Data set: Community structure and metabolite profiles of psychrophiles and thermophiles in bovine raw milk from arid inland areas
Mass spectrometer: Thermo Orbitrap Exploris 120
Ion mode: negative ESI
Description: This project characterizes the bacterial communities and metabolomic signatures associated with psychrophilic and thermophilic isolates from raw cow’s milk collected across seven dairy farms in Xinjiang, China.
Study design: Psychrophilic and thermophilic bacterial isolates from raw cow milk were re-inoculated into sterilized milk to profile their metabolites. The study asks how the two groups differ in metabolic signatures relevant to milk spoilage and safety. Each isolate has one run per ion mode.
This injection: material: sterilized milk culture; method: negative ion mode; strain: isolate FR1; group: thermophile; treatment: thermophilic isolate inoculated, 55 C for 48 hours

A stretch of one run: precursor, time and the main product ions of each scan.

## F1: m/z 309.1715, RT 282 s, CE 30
# Peak m/z,rel_int (%)
279.9537,100
246.9570,87
262.9518,64
290.9842,57
264.9675,40
280.9566,28
219.1764,28
272.9730,25
309.1718,22
100.9341,19
304.6898,16
209.1551,15
59.0147,14

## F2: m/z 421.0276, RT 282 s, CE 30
# Peak m/z,rel_int (%)
116.9286,100
182.9395,38
311.0619,33
237.0369,26
295.0661,23

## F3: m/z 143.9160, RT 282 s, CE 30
# Peak m/z,rel_int (%)
99.9262,100
143.9167,32
100.9340,6

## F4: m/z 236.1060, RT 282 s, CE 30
# Peak m/z,rel_int (%)
236.1064,100
192.1164,26
116.0818,8
57.9468,6

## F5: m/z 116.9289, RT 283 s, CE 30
# Peak m/z,rel_int (%)
116.9290,100
99.9261,2
73.0297,1

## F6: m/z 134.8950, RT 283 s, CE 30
# Peak m/z,rel_int (%)
134.8951,100
134.8679,5
134.0478,3
135.0318,1
134.9221,1
135.0458,1
134.9399,1
134.9167,1

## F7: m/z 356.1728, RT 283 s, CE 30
# Peak m/z,rel_int (%)
61.9887,100
214.8041,85
70.0456,73
82.0827,72

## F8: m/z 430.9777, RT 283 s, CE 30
# Peak m/z,rel_int (%)
116.9291,100
194.9070,38
220.2376,12

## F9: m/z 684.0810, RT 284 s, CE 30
# Peak m/z,rel_int (%)
684.0800,100
91.0128,4
553.9880,4
607.7184,4
655.4554,3
86.0950,3
221.1590,3

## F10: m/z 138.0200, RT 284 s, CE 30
# Peak m/z,rel_int (%)
138.0200,100
108.0225,8

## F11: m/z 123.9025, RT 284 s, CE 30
# Peak m/z,rel_int (%)
123.9024,100
95.9809,8
94.0304,8

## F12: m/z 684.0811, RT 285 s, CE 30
# Peak m/z,rel_int (%)
684.0800,100
346.5842,13
466.8616,12
292.2040,11

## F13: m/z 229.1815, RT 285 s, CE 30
# Peak m/z,rel_int (%)
229.1816,100
62.5330,8
88.1907,7
107.3303,6
83.9595,6

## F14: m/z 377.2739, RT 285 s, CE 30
# Peak m/z,rel_int (%)
116.9289,100
246.1245,75
53.2613,71
140.1894,67
65.3748,67
52.5225,64
65.2834,62

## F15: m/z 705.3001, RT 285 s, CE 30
# Peak m/z,rel_int (%)
103.0408,100
85.0297,59
193.7413,27
81.6949,26
150.7469,25

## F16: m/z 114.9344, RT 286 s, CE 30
# Peak m/z,rel_int (%)
114.9346,100
69.1957,4
81.7251,4
94.7909,3

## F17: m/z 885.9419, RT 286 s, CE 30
# Peak m/z,rel_int (%)
756.4342,100
313.3882,83
327.1255,79

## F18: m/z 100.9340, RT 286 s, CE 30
# Peak m/z,rel_int (%)
100.9340,100
73.0298,12
59.0141,4
57.0347,3
55.0191,1

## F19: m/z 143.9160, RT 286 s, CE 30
# Peak m/z,rel_int (%)
99.9262,100
143.9158,31
100.9339,12

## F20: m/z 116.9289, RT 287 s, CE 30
# Peak m/z,rel_int (%)
116.9290,100
99.9261,2
73.0298,1

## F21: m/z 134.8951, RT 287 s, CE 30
# Peak m/z,rel_int (%)
134.8951,100
134.8679,5
134.0477,3
135.0315,1
135.0461,1
134.9221,1
134.9389,1

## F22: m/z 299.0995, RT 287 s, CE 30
# Peak m/z,rel_int (%)
265.5304,100
68.9973,81
101.2520,80
118.1808,76
80.8871,73
82.8019,72
113.1788,70
62.8654,63

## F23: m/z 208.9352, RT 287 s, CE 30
# Peak m/z,rel_int (%)
76.9702,100
191.0568,96
140.0363,52
83.0141,44

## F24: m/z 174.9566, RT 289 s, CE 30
# Peak m/z,rel_int (%)
146.9618,100
44.9984,22
118.9667,8
174.9570,7
112.0491,6
130.0593,6
130.0234,2
86.0332,2
129.0565,2
111.0455,2
85.0298,2
85.0662,1
156.9450,1
146.0546,1
102.0278,1
116.9290,1
86.0699,1
99.9266,1
155.9474,1

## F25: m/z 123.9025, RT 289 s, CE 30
# Peak m/z,rel_int (%)
123.9026,100
94.0302,6
58.9434,6

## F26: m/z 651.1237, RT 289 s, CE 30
# Peak m/z,rel_int (%)
407.0679,100
427.0771,93
510.1384,85
646.8365,81
490.7133,76

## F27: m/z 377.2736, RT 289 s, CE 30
# Peak m/z,rel_int (%)
105.1155,100
194.9814,94
216.7498,94
359.3083,90
241.0505,87

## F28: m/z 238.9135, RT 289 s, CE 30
# Peak m/z,rel_int (%)
194.9070,100
116.9289,59
98.0251,32

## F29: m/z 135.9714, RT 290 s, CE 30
# Peak m/z,rel_int (%)
135.9715,100
44.0576,13

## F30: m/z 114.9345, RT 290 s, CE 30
# Peak m/z,rel_int (%)
114.9345,100
44.5040,3

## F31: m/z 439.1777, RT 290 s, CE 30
# Peak m/z,rel_int (%)
439.1808,100
215.0586,25
158.0877,24
66.8904,22
80.0966,22
54.9264,22
107.9726,21

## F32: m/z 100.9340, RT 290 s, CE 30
# Peak m/z,rel_int (%)
100.9340,100
73.0298,10
59.0140,3
57.0348,3

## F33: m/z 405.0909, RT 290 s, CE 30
# Peak m/z,rel_int (%)
272.2315,100
134.6675,99
97.6237,90
154.3643,88
150.4946,81

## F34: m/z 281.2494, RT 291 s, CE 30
# Peak m/z,rel_int (%)
281.2498,100
50.9656,7

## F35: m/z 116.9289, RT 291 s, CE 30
# Peak m/z,rel_int (%)
116.9290,100
99.9262,2
73.0298,1

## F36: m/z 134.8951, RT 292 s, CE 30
# Peak m/z,rel_int (%)
134.8952,100
134.8677,5
134.0477,3
135.0316,1
134.9221,1
134.9397,1
134.9166,1
135.0457,1

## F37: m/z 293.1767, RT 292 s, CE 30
# Peak m/z,rel_int (%)
236.1067,100
221.1544,96
220.1486,26
193.1619,20
293.1788,15
192.1187,13
245.1237,13
71.0142,12
238.8255,11

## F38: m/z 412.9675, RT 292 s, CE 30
# Peak m/z,rel_int (%)
292.9886,100
299.3117,90
73.6036,89
57.8829,89
74.4790,88
129.4500,86
160.9991,86
55.2656,82
109.7956,77
138.7598,75

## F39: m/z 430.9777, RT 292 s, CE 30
# Peak m/z,rel_int (%)
116.9286,100
194.9070,30
308.9969,24
58.0411,15

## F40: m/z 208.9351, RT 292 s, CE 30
# Peak m/z,rel_int (%)
76.9705,100
154.0676,56
191.0584,56

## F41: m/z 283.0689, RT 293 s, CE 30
# Peak m/z,rel_int (%)
80.9654,100
239.2043,9
265.1820,5
64.0572,4

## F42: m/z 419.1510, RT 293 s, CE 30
# Peak m/z,rel_int (%)
376.1001,100
419.1526,34
149.2678,25
115.2741,25
107.7482,22

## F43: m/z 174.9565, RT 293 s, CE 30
# Peak m/z,rel_int (%)
146.9617,100
44.9984,20
118.9667,9
174.9566,8
112.0492,6
130.0599,6
116.9293,3
86.0334,2
129.0565,2
59.0142,2
130.0237,2
85.0666,2
156.9443,2
111.0455,1
155.9479,1
85.0299,1
101.0247,1

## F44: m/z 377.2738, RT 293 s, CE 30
# Peak m/z,rel_int (%)
116.9291,100
358.8493,23
65.9022,14
196.8028,13

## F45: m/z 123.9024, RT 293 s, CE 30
# Peak m/z,rel_int (%)
123.9024,100
94.0306,10
114.7114,6
94.5534,6
54.7787,5
53.8039,5

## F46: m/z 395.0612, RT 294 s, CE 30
# Peak m/z,rel_int (%)
116.9292,100
61.7664,51
103.7069,50

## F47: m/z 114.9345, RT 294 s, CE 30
# Peak m/z,rel_int (%)
114.9345,100
71.0143,5
71.0503,4
54.0628,4

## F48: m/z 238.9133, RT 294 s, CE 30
# Peak m/z,rel_int (%)
194.9063,100
116.9294,81
167.8143,26

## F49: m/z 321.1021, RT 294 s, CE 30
# Peak m/z,rel_int (%)
80.9655,100
321.1038,45
99.5500,33
147.8182,29
52.6135,28

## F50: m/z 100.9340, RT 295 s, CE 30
# Peak m/z,rel_int (%)
100.9340,100
73.0298,9
59.0140,3
57.0348,2

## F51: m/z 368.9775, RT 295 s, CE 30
# Peak m/z,rel_int (%)
168.9899,100
118.9932,11
218.9890,11
362.9243,8
